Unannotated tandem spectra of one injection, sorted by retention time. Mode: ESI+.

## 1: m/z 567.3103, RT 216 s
151.1218   8.39
163.0618   9.55
169.1347   100.00
195.1186   8.39
197.1245   30.32
198.1271   8.51
223.1102   8.64
230.1052   11.10
255.0974   8.64
258.1257   9.81
287.1973   16.91
310.1539   10.19
323.1915   14.06
328.2179   27.10
329.2445   9.68
338.1335   31.49
338.9711   8.39
345.0016   8.64
371.2184   10.19
404.2133   9.42
412.7220   8.64
502.3036   8.39

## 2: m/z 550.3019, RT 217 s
155.1148   17.63
175.1173   25.90
183.1128   40.77
199.0702   16.98
200.1383   25.49
201.1227   100.00
211.1109   19.96
216.0974   20.39
229.1171   67.72
244.0938   29.08
244.1252   18.26
288.2023   19.32
317.6584   19.10
326.2106   67.09
342.2019   19.10
360.0229   19.32
419.2223   19.32
427.7468   24.41
436.2507   16.14
471.2163   19.96
515.3257   25.27
532.8075   16.77

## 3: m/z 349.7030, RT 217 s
167.0844   9.52
183.1127   18.90
183.1481   29.69
189.1118   12.35
195.0795   11.22
198.1228   15.60
211.1455   30.59
212.1050   6.60
226.1188   100.00
227.1186   16.03
230.1386   6.36
240.0983   8.20
258.1089   10.93
294.1354   5.98
311.1719   7.92
321.1941   25.78
322.1635   6.79
327.1621   10.08
327.1893   9.42
338.1325   9.89
339.2006   38.13
340.2043   7.35

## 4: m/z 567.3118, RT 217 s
167.0826   9.41
169.1355   100.00
170.1340   12.82
185.1659   7.48
191.1175   7.03
197.1304   47.85
213.0878   9.86
226.1192   11.90
230.1193   9.41
231.1645   9.86
241.0844   14.51
245.1868   10.43
263.1368   8.39
287.1964   19.62
323.2212   12.36
328.2349   26.88
335.2367   10.21
338.1363   28.56
370.2105   7.14
437.2397   8.84
455.2758   8.50
480.7161   7.37

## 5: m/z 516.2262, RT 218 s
217.0273   21.22
223.0574   27.68
225.0676   33.22
227.0116   21.22
277.0554   20.61
279.1338   20.30
290.0590   22.45
292.0732   23.07
293.0946   24.29
298.1349   43.37
344.1053   20.61
371.2372   22.45
395.2185   20.30
396.1932   100.00
396.7049   49.23
397.1511   21.83
397.6868   23.69
419.2742   24.29
428.2590   29.53
486.2305   21.22
493.3467   21.53
508.7407   26.46

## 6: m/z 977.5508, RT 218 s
169.1356   15.12
170.1404   8.60
175.1173   7.31
182.0851   7.01
195.1241   5.73
246.1411   6.62
260.9368   5.24
297.2322   5.04
349.1538   7.81
454.6968   5.04
467.0819   5.14
535.3928   5.14
542.5456   5.04
553.4748   5.63
657.3584   6.32
701.4609   6.23
711.9560   5.63
737.5136   5.44
738.4869   5.63
807.5409   7.01
886.2434   5.14
977.5421   100.00

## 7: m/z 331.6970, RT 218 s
155.1203   26.59
166.0864   39.31
167.0968   10.74
169.1364   19.71
171.1181   34.89
175.1181   23.69
182.1590   14.06
183.1129   18.27
183.1379   25.90
197.1340   13.06
200.1441   27.56
209.1707   11.41
211.1513   11.85
227.1715   11.19
253.1668   38.09
270.1995   16.05
280.1799   16.83
288.2049   95.21
289.2057   17.27
305.1660   41.31
322.1871   100.00
323.1861   17.83

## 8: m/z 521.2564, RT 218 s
155.0823   67.24
158.0913   19.96
175.1159   29.93
183.1469   21.47
217.1361   49.68
223.0595   21.04
231.1289   21.47
232.1255   17.57
233.1281   35.13
234.1260   21.91
244.0864   17.36
245.1311   35.79
261.1226   100.00
262.1315   23.65
270.1143   21.04
317.6677   26.46
337.2205   19.31
391.1976   39.70
408.1911   20.18
431.2187   22.13
439.7276   32.54
506.6135   20.83

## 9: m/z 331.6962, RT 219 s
155.1157   33.15
166.0858   30.83
171.1083   10.29
175.1194   25.02
183.1170   17.09
183.1337   15.75
200.1422   40.77
201.1413   8.39
206.1373   11.07
218.1350   13.79
237.1567   8.23
253.1641   41.11
263.1383   9.88
270.1952   12.40
280.1731   17.40
288.2019   68.80
289.2075   9.63
305.1603   33.86
314.6710   8.75
315.1710   8.49
322.1867   100.00
323.1834   15.19

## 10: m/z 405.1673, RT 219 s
156.0052   47.68
157.0174   45.39
160.1391   45.39
167.0149   56.15
180.0134   66.16
184.9967   76.90
197.0350   66.94
208.0262   57.71
215.0432   60.01
250.0252   63.09
252.0391   50.78
276.0882   93.85
276.1108   100.00
277.0956   54.64
290.0994   84.62
307.9020   57.71
317.1277   46.92
318.1214   61.52
323.1472   54.64
351.8900   52.29
381.0845   65.38
383.0567   47.68

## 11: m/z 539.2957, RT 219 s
145.0497   22.19
169.1361   21.19
197.1325   26.93
226.1187   23.69
228.1335   20.70
251.1447   20.95
289.1037   20.20
351.6755   26.44
355.1581   64.36
399.1556   22.19
416.2500   100.00
416.2896   43.38
416.7538   45.14
431.2714   55.86
431.7566   50.88
432.2637   28.69
440.2731   34.42
440.3072   20.20
440.7589   34.67
441.2911   21.19
449.2668   91.26
449.7671   60.35

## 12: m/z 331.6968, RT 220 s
155.1183   35.62
166.0855   38.04
171.1129   14.54
175.1190   29.13
182.1540   9.21
183.1105   22.79
183.1370   18.58
199.1793   9.21
200.1388   41.63
206.1364   8.25
209.1677   16.66
241.1401   11.25
253.1669   40.16
263.1351   12.54
270.1931   19.25
280.1756   10.79
288.2014   81.40
289.2060   13.54
305.1619   41.33
306.1711   7.79
322.1880   100.00
323.1846   11.79

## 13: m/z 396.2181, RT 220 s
153.0583   19.04
157.0630   20.08
175.1203   34.16
181.0621   20.70
185.0999   29.81
198.0988   16.56
211.1467   12.01
226.0845   20.29
229.1446   15.11
244.0885   16.36
253.1692   22.57
271.1797   12.21
288.2038   28.15
294.1488   34.57
305.1579   30.86
322.1884   100.00
322.2355   21.53
323.2105   16.15
341.1452   20.50
353.6524   25.05
354.1621   24.84
366.4163   13.05

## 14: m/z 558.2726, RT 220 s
166.0853   15.87
281.0659   14.79
322.1874   16.93
352.6949   12.12
360.1812   22.46
361.1834   13.72
362.2080   16.76
419.2433   13.55
433.2139   16.39
435.2312   100.00
435.2778   26.03
435.7424   30.13
436.2249   34.06
436.2540   22.46
442.2221   14.79
450.2307   28.17
450.7371   19.79
451.7524   19.25
456.7629   12.12
468.2392   17.47
548.3799   12.83
548.7629   13.01

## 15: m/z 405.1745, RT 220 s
151.0570   30.27
155.9745   47.12
173.0063   30.27
181.0078   33.33
183.0176   29.13
185.1817   28.34
194.1132   39.84
198.1232   32.18
225.0258   27.20
226.0710   34.47
226.1129   34.11
250.0497   32.18
265.0359   32.96
268.0405   28.34
270.8849   29.13
276.0951   83.54
284.0680   31.81
290.0922   100.00
325.6553   29.49
326.1454   31.42
339.1025   36.40
381.0819   45.61

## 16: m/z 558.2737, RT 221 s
155.1016   10.81
192.0612   12.71
199.1520   13.78
227.1699   10.54
228.1823   12.03
238.0987   10.81
322.1979   19.59
355.1559   13.65
414.6884   10.68
432.2325   14.47
435.2220   100.00
435.7298   78.66
436.2154   10.54
436.2424   11.76
436.2785   11.89
436.7538   14.18
441.2251   11.49
441.7317   13.38
450.2307   30.40
450.7503   12.03
451.2513   11.35
451.7520   13.65

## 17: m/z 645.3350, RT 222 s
180.1071   14.26
191.0758   16.28
194.1189   42.99
195.1129   21.26
199.1050   18.77
211.1607   14.93
215.1392   100.00
215.1623   54.98
216.1390   20.36
230.1403   28.05
244.1226   16.75
263.1497   16.28
292.8673   14.48
316.1734   20.81
321.1958   17.20
340.7600   13.12
375.1367   16.97
392.2062   13.12
439.2305   13.35
481.2151   14.26
497.2966   16.06
520.7546   21.72

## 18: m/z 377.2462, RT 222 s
147.1128   8.58
157.0630   5.51
171.1187   10.35
197.1283   12.30
198.1261   31.76
199.1266   6.45
201.1255   7.18
209.0915   7.01
226.1179   100.00
227.1194   8.01
229.1563   9.48
230.1141   7.53
243.1417   5.33
253.1656   6.52
258.1044   11.40
327.1722   7.88
338.1295   9.34
339.1637   5.86
355.1612   85.94
356.1681   11.40
357.1716   6.27
377.2469   6.76

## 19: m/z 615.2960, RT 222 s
145.0502   22.51
155.1239   12.96
166.0790   13.39
183.1169   12.68
191.0389   15.10
200.1422   15.10
218.1287   12.96
230.1170   13.24
244.0907   13.96
322.2005   14.39
390.1767   16.81
409.7044   14.10
435.2624   13.96
451.1474   13.96
474.7498   14.25
492.2473   100.00
492.7462   67.38
493.2356   20.65
498.2889   14.10
498.7480   28.49
507.2535   81.05
507.7463   23.07

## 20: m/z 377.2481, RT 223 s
147.1148   38.65
153.0984   9.39
171.1219   12.66
196.1064   10.74
197.1267   51.86
198.1219   33.08
201.1211   10.16
225.1721   11.69
226.1207   100.00
230.1169   11.99
231.1682   13.51
253.1695   28.96
258.1125   13.90
260.1938   9.39
270.1814   10.93
288.2162   11.32
310.1426   15.92
327.1772   11.12
338.2031   10.06
355.1604   95.51
356.1559   17.07
377.2497   29.54

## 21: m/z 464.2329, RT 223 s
155.0836   26.66
156.0803   87.16
217.1320   100.00
223.0663   18.52
225.0428   19.75
233.1502   18.03
234.1283   23.21
245.1274   30.62
252.1334   17.29
261.1175   42.21
262.8922   16.78
318.9423   19.75
334.1797   20.50
337.2309   39.50
337.2735   17.77
362.4433   16.78
365.1433   18.52
365.2125   48.14
366.2260   26.17
382.6895   31.86
405.6758   18.76
423.2349   31.62

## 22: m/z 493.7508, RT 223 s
145.0496   19.80
159.0900   14.58
175.1205   13.00
227.1630   9.84
235.1463   11.42
279.1266   11.79
306.1631   10.45
314.6678   17.02
322.1857   16.41
336.6973   11.06
341.1817   13.00
362.1931   23.33
368.4429   10.45
370.7101   100.00
371.2058   48.00
385.7162   26.49
386.2252   21.14
394.7245   14.58
405.1786   11.54
405.7230   10.21
435.2696   25.76
453.3110   10.82

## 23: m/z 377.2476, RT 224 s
147.1126   18.95
171.1203   19.13
183.1112   16.19
197.1273   62.45
198.1246   35.94
201.1275   11.83
225.1240   12.55
226.1200   98.29
227.1162   10.94
229.1220   12.19
231.1695   12.90
253.1642   30.52
258.1129   23.67
260.2003   11.12
265.1999   13.79
270.1954   12.10
288.2023   9.34
327.1759   12.10
338.1422   8.98
355.1634   100.00
356.1646   16.72
377.2532   16.10

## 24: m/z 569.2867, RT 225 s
154.0818   15.16
178.9857   16.87
183.1529   20.10
198.1183   14.31
200.1364   21.13
201.0612   16.87
212.1232   21.80
226.1222   17.37
230.1149   82.28
240.1556   18.23
241.1881   15.33
245.1869   18.91
256.1089   17.04
269.1923   16.70
270.1167   17.37
287.1944   100.00
288.1954   19.25
323.1969   46.68
324.1986   33.91
339.2182   14.65
371.2090   22.83
550.7670   15.50

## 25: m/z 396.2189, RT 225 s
155.0806   11.65
155.1184   11.33
157.0628   10.41
166.0842   17.63
175.1221   20.92
181.0608   29.03
183.1123   12.47
185.1049   12.16
198.0878   9.11
199.0762   16.00
209.0559   16.83
226.0818   39.06
244.0943   16.25
253.1678   21.26
270.1880   10.82
288.2013   23.84
294.1452   48.41
295.1451   12.13
305.1632   28.86
314.6776   18.35
322.1873   100.00
323.1918   22.84

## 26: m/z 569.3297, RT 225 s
198.1221   11.29
213.0900   9.67
226.1190   13.70
230.1118   100.00
231.1160   20.08
245.1859   18.87
252.0512   6.38
287.1943   68.70
288.1938   7.79
323.1994   29.35
324.1960   6.51
338.1322   6.85
339.2049   7.59
353.2074   7.32
366.0342   10.28
371.2177   7.25
371.2432   8.80
372.2289   6.58
389.2282   9.53
407.2506   7.72
460.1839   6.85
506.7902   6.71

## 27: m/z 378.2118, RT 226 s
157.0611   6.16
171.1203   8.50
183.1168   9.90
196.0998   8.44
197.1279   7.23
198.1196   35.60
201.1251   6.85
213.0882   6.60
226.1181   82.91
227.1190   15.61
229.1147   8.82
241.0839   7.68
253.1615   10.47
258.1110   22.40
285.2030   7.62
321.1202   6.22
337.1593   6.03
338.1410   7.93
339.1729   9.39
355.1596   100.00
356.1646   18.15
357.1782   7.74

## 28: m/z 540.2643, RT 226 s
145.0478   27.17
156.0672   34.03
183.1095   21.17
183.1483   20.75
200.1392   18.68
215.1368   29.66
221.1301   52.05
226.1214   31.74
230.1307   35.47
231.1644   33.81
251.1407   22.41
279.1363   20.13
317.1464   22.20
326.6504   18.26
334.0972   19.92
335.1518   32.37
355.1650   100.00
356.1671   19.30
399.1596   22.83
454.2232   37.13
474.2336   19.30
489.7463   18.47

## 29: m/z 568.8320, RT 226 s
197.1277   4.21
198.1374   4.71
213.0886   14.28
217.1342   3.75
226.1191   17.82
230.1141   100.00
231.1126   8.37
244.0906   3.83
245.1883   10.08
256.1124   5.58
256.1429   3.96
272.1801   3.79
277.0306   3.66
287.2005   25.02
294.1818   4.75
323.1945   10.70
328.8348   3.66
353.2109   5.91
366.0284   7.79
411.1864   4.08
444.1764   5.33
468.2352   4.04

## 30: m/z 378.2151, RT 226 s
147.1098   7.36
153.0998   10.39
157.0605   8.15
171.1151   17.03
183.1112   8.35
198.1242   41.63
201.1260   16.76
226.1201   100.00
227.1197   23.93
230.1111   5.79
231.1710   6.84
240.0952   5.59
241.0768   12.23
244.1625   6.18
251.1438   5.79
258.1051   18.60
311.1689   6.45
327.1736   13.55
338.1302   5.79
355.1604   95.70
356.1662   24.52
357.1822   5.85

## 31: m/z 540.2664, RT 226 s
145.0501   20.46
170.0665   15.31
174.0775   34.35
200.1367   30.42
201.1232   24.91
215.1367   27.93
221.1258   74.76
222.1413   19.93
226.1180   30.62
228.1418   23.67
231.1746   27.59
251.1340   43.41
298.1138   15.12
302.1379   18.86
351.6763   23.49
355.1621   100.00
356.1587   22.60
390.1541   14.94
399.6641   15.12
400.1688   17.97
454.2407   45.02
474.2488   18.51

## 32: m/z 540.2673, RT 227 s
145.0515   23.11
174.0743   11.55
198.1272   12.77
200.1416   14.26
215.1426   34.79
221.1307   34.25
226.1201   28.93
229.1158   13.31
231.1699   64.94
251.1391   33.11
279.1460   12.30
302.1454   29.52
317.1565   21.56
327.1663   13.59
337.6754   19.53
355.1577   100.00
356.1680   16.02
399.1608   21.48
454.2351   34.06
455.2377   15.88
474.2300   12.10
504.2468   11.69

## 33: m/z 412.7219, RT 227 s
165.0634   48.61
166.0838   61.38
169.0892   32.28
175.1145   47.41
227.1960   33.06
253.1623   45.02
254.1657   45.41
261.1362   36.65
266.1641   36.65
279.1779   35.86
280.1659   31.86
288.2024   46.61
307.1681   33.86
314.6774   86.47
315.1700   82.47
322.1841   100.00
326.1665   41.82
339.1867   36.25
341.6779   35.45
362.1892   35.06
365.2138   44.63
371.7378   34.67

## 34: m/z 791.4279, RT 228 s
147.0807   9.25
148.0933   8.59
157.0645   10.28
181.0561   15.62
181.0689   13.67
199.0751   8.72
200.1473   10.94
201.0829   8.33
215.1411   14.20
245.1402   10.68
263.9490   8.33
266.1216   10.28
292.1249   9.50
305.1712   9.77
318.0838   9.11
339.1594   12.63
357.1612   10.55
562.9764   9.89
644.3619   13.15
692.3992   11.07
722.7645   8.59
791.4390   100.00

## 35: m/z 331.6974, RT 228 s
155.1188   27.59
166.0866   44.29
171.1136   14.71
175.1196   32.71
183.1139   25.63
185.1039   10.06
200.1403   37.57
209.1673   9.66
237.1607   12.27
241.1401   9.69
253.1660   52.49
263.1382   9.75
270.1898   12.87
271.1790   9.97
280.1735   14.23
288.2031   80.86
289.2083   12.60
305.1607   53.03
306.1622   9.17
314.6741   9.95
322.1864   100.00
323.1881   17.98

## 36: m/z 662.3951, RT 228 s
155.1185   10.60
166.0844   8.57
198.1189   6.61
200.1406   43.14
228.1337   43.07
296.2010   5.52
305.1587   20.63
324.2032   5.45
341.2134   8.93
351.2431   6.54
374.2401   6.76
418.2693   9.73
419.2263   6.54
452.2142   5.88
474.4431   6.17
497.3253   9.95
498.2929   7.04
515.3289   39.94
516.3284   14.60
575.6701   5.59
645.3615   12.93
662.3994   100.00

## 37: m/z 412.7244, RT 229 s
150.0571   26.71
151.0664   28.98
166.0947   27.03
177.1266   25.73
193.0654   28.98
195.0724   23.78
208.1058   23.45
210.1557   24.76
278.1529   22.80
285.1637   24.11
288.1654   31.27
288.1897   25.73
295.1292   26.05
301.1495   23.13
303.1906   29.32
314.6746   100.00
315.1693   69.38
322.1793   61.87
339.0531   25.07
362.1956   28.34
370.7018   41.04
376.7085   29.64

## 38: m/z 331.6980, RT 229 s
155.1190   30.98
166.0872   45.48
171.1119   13.06
175.1195   26.54
183.1138   22.06
185.1028   10.38
199.1797   7.16
200.1390   39.75
209.1644   9.58
218.1393   8.39
237.1605   9.29
253.1661   48.19
263.1406   10.48
270.1935   13.60
271.1778   7.98
280.1716   14.54
288.2028   83.06
289.2034   11.08
305.1609   44.21
314.6733   12.98
322.1876   100.00
323.1894   16.03

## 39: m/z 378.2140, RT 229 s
153.1048   7.78
171.1152   14.69
195.0779   4.77
196.1071   5.15
198.1218   40.53
199.1277   7.83
209.0911   7.34
226.1193   100.00
227.1254   9.88
229.1161   5.25
230.1094   6.67
241.0986   5.06
258.1098   13.13
294.1385   5.84
327.1686   12.89
337.1821   5.55
338.1297   8.22
340.1572   4.82
355.1601   93.70
356.1646   15.66
357.1687   12.94
368.2507   6.47

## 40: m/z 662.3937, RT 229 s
155.1216   8.47
167.0976   7.46
170.1047   7.54
200.1381   38.99
211.1478   9.64
228.1370   34.38
230.1095   9.97
253.1679   16.60
259.1010   7.21
270.1863   7.38
278.1506   10.64
324.1979   8.80
341.2213   14.92
407.1758   7.79
418.2506   9.72
497.3439   7.38
498.2963   10.64
515.3304   30.69
515.3867   11.74
516.3414   11.40
645.3678   12.15
662.3989   100.00

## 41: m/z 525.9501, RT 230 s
145.0499   43.92
181.1335   16.49
216.1147   17.02
233.1290   84.91
233.1631   18.41
235.1051   32.64
235.1392   20.48
261.1217   19.45
273.1354   21.18
291.1347   19.09
303.1306   22.22
319.1693   15.97
321.1633   21.53
338.1761   22.05
339.1840   16.15
356.1847   17.19
405.7286   100.00
406.2354   48.78
406.7268   25.88
407.2238   26.39
437.2388   34.38
455.2536   18.23

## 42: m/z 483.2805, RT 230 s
177.1124   6.13
183.1487   31.01
195.1212   5.18
196.9984   5.45
211.1401   18.46
215.1384   100.00
216.1432   7.22
230.1234   6.74
234.1039   5.18
254.1116   6.88
284.1226   6.20
308.1913   7.76
317.1935   6.54
324.1122   5.72
345.1933   5.79
368.0606   5.86
390.4415   5.18
391.2302   5.25
405.6654   6.06
409.2410   5.65
417.7377   5.52
480.6938   8.11

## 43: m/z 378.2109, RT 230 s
171.1149   14.32
183.1120   6.01
198.1235   19.48
199.1210   4.91
201.1224   5.64
226.1190   100.00
227.1218   16.78
230.1129   4.40
231.1683   3.29
240.0984   5.04
241.0864   6.12
258.1093   11.85
268.1659   2.89
310.1413   3.74
327.1669   7.45
338.1348   5.81
339.1585   5.00
355.1606   96.09
356.1654   11.07
357.1660   8.14
359.1882   2.90
372.1870   3.32

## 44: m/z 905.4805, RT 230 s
153.0675   13.87
155.0759   6.93
155.1161   8.92
157.0631   25.27
167.0420   10.41
171.0814   13.29
181.0565   14.37
200.1375   8.75
209.0567   5.37
215.1295   6.60
216.0964   12.72
216.1386   7.68
236.0704   11.32
244.0933   6.11
254.0849   6.77
261.0464   7.18
297.8802   5.12
358.1408   10.24
435.3038   6.93
471.2282   5.20
663.4013   6.77
905.4755   100.00

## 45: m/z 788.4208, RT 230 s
179.1244   41.02
183.1456   52.98
198.0960   35.47
199.0715   83.89
200.1422   70.51
209.0614   41.02
216.1183   45.63
226.0780   81.54
227.0677   36.40
230.1479   35.03
235.1442   37.33
237.1259   69.14
244.0976   100.00
245.1113   37.79
262.1476   34.57
291.1591   37.33
321.1476   53.47
626.3579   63.13
626.8879   45.63
665.3675   79.25
680.4343   51.61
680.8799   36.40

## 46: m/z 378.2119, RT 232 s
153.1042   4.66
171.1142   13.89
183.1142   4.72
195.0768   3.19
198.1241   24.88
199.1268   4.24
201.1250   5.80
209.0985   4.08
226.1185   100.00
227.1213   14.75
230.1159   6.49
231.1693   3.11
240.0948   3.08
241.0847   4.48
243.1454   3.65
258.1068   16.48
327.1658   5.85
337.1496   3.07
338.1366   9.53
355.1600   75.83
356.1622   13.67
357.1748   8.54

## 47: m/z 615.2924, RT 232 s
145.0488   9.71
166.0855   11.20
179.0814   10.42
193.0591   7.31
199.0702   7.81
322.1057   6.39
322.1853   16.38
334.1060   8.43
435.2715   10.63
483.7330   9.76
492.2501   100.00
492.7495   52.83
493.2502   21.33
498.2497   16.10
498.7460   10.88
499.2492   6.87
507.2540   70.31
507.7518   40.33
508.2565   18.08
516.2592   8.48
516.7497   7.42
548.3568   8.15

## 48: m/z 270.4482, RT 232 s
145.9903   27.37
146.9852   21.23
151.0647   20.97
156.0056   28.12
164.9743   21.23
169.9836   36.33
181.9925   27.88
186.0420   18.42
191.0514   28.39
194.1144   42.70
196.0199   18.66
204.0788   19.43
212.0838   77.00
215.0490   19.69
228.0954   29.15
229.0514   19.43
239.0594   22.00
239.0823   20.97
242.0874   19.43
250.0243   24.29
252.0461   100.00
253.0488   36.84

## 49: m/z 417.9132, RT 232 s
167.0927   19.54
185.1272   20.96
187.1059   23.79
199.1608   20.68
208.1552   21.25
210.1542   20.40
212.1360   25.78
230.1507   97.17
233.1283   88.96
239.1537   35.99
256.1823   31.74
270.1824   29.74
311.2041   40.50
327.2082   21.53
329.2178   100.00
337.1906   20.12
338.1762   26.34
341.2513   32.01
369.2527   49.85
405.7238   83.01
406.7303   34.57
414.3199   22.67

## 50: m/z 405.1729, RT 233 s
154.9893   24.67
155.9787   17.13
160.0053   16.31
169.0054   29.52
172.9993   33.84
183.1146   15.59
194.1239   20.64
207.0254   20.85
212.0757   21.57
215.0524   20.95
226.0750   76.76
241.0969   16.20
242.0936   17.44
250.0285   33.13
252.0396   32.71
252.0695   19.40
276.0992   100.00
290.0982   56.25
291.0983   17.24
298.0481   16.31
317.1157   23.22
381.0777   56.88

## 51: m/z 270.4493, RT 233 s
151.9951   22.72
152.9987   29.64
155.9767   28.81
165.9697   20.78
166.9899   37.40
169.0104   27.71
187.9988   23.27
194.1231   54.59
195.0281   22.16
205.0521   21.33
207.0220   19.67
212.0293   21.33
212.0762   44.31
223.0125   20.23
225.0326   32.13
226.0718   74.51
228.0893   34.62
235.1005   21.06
250.0264   48.49
252.0400   100.00
253.0432   26.05
253.0955   23.27

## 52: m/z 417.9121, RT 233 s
185.1629   26.83
202.1180   18.85
208.1587   28.17
210.1601   20.37
213.1654   27.83
230.1475   95.61
233.1284   62.65
239.1544   29.03
254.1524   30.57
256.1554   28.69
256.1864   36.33
270.1864   26.66
311.2053   51.95
327.2021   38.04
329.2166   91.70
330.2164   22.58
353.2160   28.17
369.2507   65.53
405.7252   100.00
406.2291   56.35
406.7375   29.37
414.3106   27.00

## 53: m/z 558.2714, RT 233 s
145.0509   7.52
166.0870   10.86
175.1174   4.96
180.0640   5.75
200.1388   5.94
210.0758   5.23
322.1860   21.42
334.1031   6.59
360.1916   14.09
426.7136   6.73
427.2145   5.51
432.7102   4.89
435.2280   100.00
435.7303   59.81
436.2325   20.35
441.2301   12.87
441.7252   14.05
450.2335   32.86
450.7353   19.36
459.2348   6.73
468.2420   8.23
548.3489   8.27

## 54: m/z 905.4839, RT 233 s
153.0683   8.47
155.0799   5.61
157.0636   29.81
166.0890   8.84
167.0463   5.56
171.0762   20.64
181.0606   16.04
182.0439   5.77
183.1132   7.41
184.0740   6.25
199.0701   21.75
209.0561   7.36
216.0985   19.37
217.0938   5.56
226.0849   11.75
236.0638   5.40
244.0900   13.98
244.1202   5.35
471.2214   8.42
758.4271   10.11
758.5131   6.20
905.4873   100.00

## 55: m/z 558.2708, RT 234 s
145.0509   7.06
166.0880   10.29
180.0636   6.52
192.0678   6.06
322.0978   5.66
322.1873   23.02
360.1909   13.07
376.7064   4.90
426.7225   6.11
432.7180   6.60
435.2277   100.00
435.7284   43.16
436.2273   12.87
436.2836   5.41
441.2264   10.67
441.7288   7.12
450.2354   21.31
450.7319   22.38
451.2299   6.47
468.2463   7.15
548.3699   7.70
549.3545   5.24

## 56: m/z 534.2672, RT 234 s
150.0563   13.96
157.0629   12.46
166.0869   20.57
322.1030   12.84
322.1867   29.32
324.1149   13.46
334.1044   20.64
352.1096   12.00
435.2712   31.05
436.2167   13.00
483.2480   17.13
483.7389   33.86
492.2498   100.00
492.7469   53.32
493.2545   17.40
498.2484   16.20
498.7390   17.21
507.2510   53.81
507.7540   37.23
507.7942   15.55
508.2532   17.68
516.2551   18.79

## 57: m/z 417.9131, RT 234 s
195.1119   21.58
212.1403   34.79
230.1501   51.86
231.1531   22.36
233.1282   25.61
239.1524   28.88
256.1793   55.91
270.1785   34.79
275.1502   19.73
311.2053   24.69
312.2107   19.41
313.2575   20.65
329.2182   91.94
330.2218   18.63
341.2580   19.57
353.2130   17.40
369.2481   59.62
398.2769   26.56
405.7271   100.00
405.7646   36.18
406.2345   38.96
414.3055   30.44

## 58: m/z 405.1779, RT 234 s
146.9931   29.20
154.9951   36.65
155.9751   31.98
179.0296   31.98
182.9896   32.91
184.0062   31.05
187.0089   37.57
195.0186   40.67
199.0515   31.67
212.0106   34.16
212.0749   30.74
226.0767   89.45
245.1162   37.89
248.0321   36.65
250.0261   38.21
252.0382   39.14
276.0990   100.00
290.0987   95.36
317.1144   40.99
326.1339   77.34
353.1031   35.40
381.0879   80.13

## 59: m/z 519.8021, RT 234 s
155.0799   19.21
159.1140   51.51
169.1122   20.90
185.1645   100.00
186.1666   18.19
187.1096   57.86
201.1231   56.59
213.1596   14.47
216.0988   13.78
219.1318   27.12
300.1931   22.83
314.1820   11.98
332.2148   31.18
333.2194   12.54
356.2028   19.32
369.2104   12.20
385.2157   12.66
385.7309   16.38
387.2226   13.11
398.7555   12.32
413.7169   12.43
435.2748   17.86

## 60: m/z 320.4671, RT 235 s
154.9900   87.35
155.9741   78.61
157.9926   43.68
166.0845   42.36
167.0414   52.39
168.9810   38.87
184.0293   96.09
185.0222   37.55
195.0315   39.31
197.0021   86.04
244.1058   42.36
245.0748   41.04
252.0074   78.17
256.0086   43.24
268.0990   43.68
270.0171   100.00
275.1017   39.31
276.1068   45.85
281.0213   39.75
284.0359   41.92
298.0117   89.06
305.1545   70.31

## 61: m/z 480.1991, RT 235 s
215.1387   45.43
224.0120   19.29
252.0043   15.86
270.0195   19.59
280.9857   13.95
322.1917   15.17
350.1459   27.37
350.6539   14.71
358.6589   79.25
376.6578   14.56
406.1637   16.47
412.0543   19.20
428.1745   25.68
428.6744   14.26
435.2881   24.46
435.7295   16.31
436.2462   14.94
463.2050   15.39
471.1942   29.74
471.6914   33.47
472.1887   15.55
480.1990   100.00

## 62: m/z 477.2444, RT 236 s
166.0869   15.15
175.1192   11.36
210.0824   10.14
228.0921   9.47
322.1091   9.41
322.1931   15.70
323.1885   10.88
336.6903   14.17
358.6549   12.34
361.6926   14.05
367.6948   9.71
370.7149   10.38
376.7009   10.02
426.7151   19.97
428.1691   10.02
435.2287   100.00
435.7285   39.53
436.2306   15.39
436.2654   16.80
441.7226   12.71
450.2261   23.65
450.7380   28.96

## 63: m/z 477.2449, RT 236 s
166.0865   17.97
180.0670   14.59
194.0833   12.33
237.0981   24.05
322.1888   45.31
323.1849   18.41
324.1240   12.59
334.1162   22.83
336.6952   13.20
361.6862   15.28
362.1914   16.58
377.1937   18.05
401.2925   14.23
412.0570   14.15
426.7137   25.27
435.2252   100.00
435.2936   24.05
435.7312   55.57
441.2300   13.81
441.7242   15.97
450.2319   18.58
450.7320   20.92

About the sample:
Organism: Pseudomonas psychrophila
Preparation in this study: Culture on 10% cheese curd agar 3 days, acetonitrile extraction with sonication 1 h, dried, redissolved in methanol; UPLC C18, water/ACN 0.1% formic acid gradient 10-100% B; Bruker compact or Impact II qTOF.
Extract: acetonitrile
Method: Bruker compact qTOF, 90% methanol
Medium: 10% cheese curd agar
Strain: JB418
Data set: 20200311 Pseudomonas psychrophila sp JB418 MS2
